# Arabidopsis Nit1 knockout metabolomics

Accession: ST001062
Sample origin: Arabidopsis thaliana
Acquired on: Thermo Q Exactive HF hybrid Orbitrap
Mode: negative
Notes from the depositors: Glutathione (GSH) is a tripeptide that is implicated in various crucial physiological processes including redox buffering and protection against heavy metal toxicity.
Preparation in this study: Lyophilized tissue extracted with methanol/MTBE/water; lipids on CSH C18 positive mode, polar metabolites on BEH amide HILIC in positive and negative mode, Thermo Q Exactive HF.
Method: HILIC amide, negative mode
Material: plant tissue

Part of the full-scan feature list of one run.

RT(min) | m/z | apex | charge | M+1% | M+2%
3.35 | 61.3955 | 2.1e6 | - | - | -
3.36 | 385.1143 | 1.3e6 | - | - | -
3.36 | 112.0274 | 1.1e6 | - | - | -
3.38 | 345.0468 | 1.2e6 | - | - | -
3.38 | 408.0423 | 7.6e5 | - | - | -
3.40 | 417.0874 | 2.1e6 | - | - | -
3.40 | 282.9025 | 8.8e5 | - | - | -
3.40 | 353.0842 | 4.2e5 | - | - | -
3.40 | 211.9208 | 4.0e5 | - | - | -
3.41 | 62.5877 | 2.3e6 | - | - | -
3.41 | 304.2488 | 4.4e5 | - | - | -
3.42 | 115.9196 | 8.3e5 | - | - | -
3.42 | 418.0887 | 3.3e5 | - | - | -
3.43 | 240.9020 | 3.6e6 | - | - | -
3.43 | 263.0159 | 1.1e6 | - | - | -
3.43 | 299.8924 | 7.9e5 | - | - | -
3.44 | 61.5789 | 7.7e5 | - | - | -
3.45 | 451.0705 | 1.4e6 | - | - | -
3.46 | 242.8994 | 1.6e6 | - | - | -
3.46 | 248.8936 | 6.8e5 | - | - | -
3.48 | 164.9370 | 7.9e5 | - | - | -
3.48 | 62.3993 | 7.2e5 | - | - | -
3.51 | 124.9829 | 3.2e6 | - | - | -
3.51 | 388.0887 | 3.6e5 | - | - | -
3.52 | 303.8869 | 2.8e6 | - | - | -
3.52 | 149.9121 | 2.5e6 | - | - | -
3.52 | 62.5873 | 2.5e6 | - | - | -
3.52 | 61.3950 | 2.5e6 | - | - | -
3.52 | 265.9121 | 1.5e6 | - | - | -
3.52 | 162.9129 | 1.1e6 | - | - | -
3.52 | 276.8679 | 6.8e5 | - | - | -
3.53 | 247.9476 | 3.7e6 | - | - | -
3.55 | 116.9274 | 8.4e5 | - | - | -
3.56 | 140.9676 | 3.4e6 | - | - | -
3.56 | 211.0356 | 3.3e6 | - | - | -
3.56 | 309.1014 | 3.2e6 | - | - | -
3.56 | 181.9944 | 3.1e6 | - | - | -
3.56 | 451.0708 | 2.5e6 | - | - | -
3.56 | 315.0724 | 2.4e6 | - | - | -
3.56 | 265.8957 | 1.6e6 | - | - | -
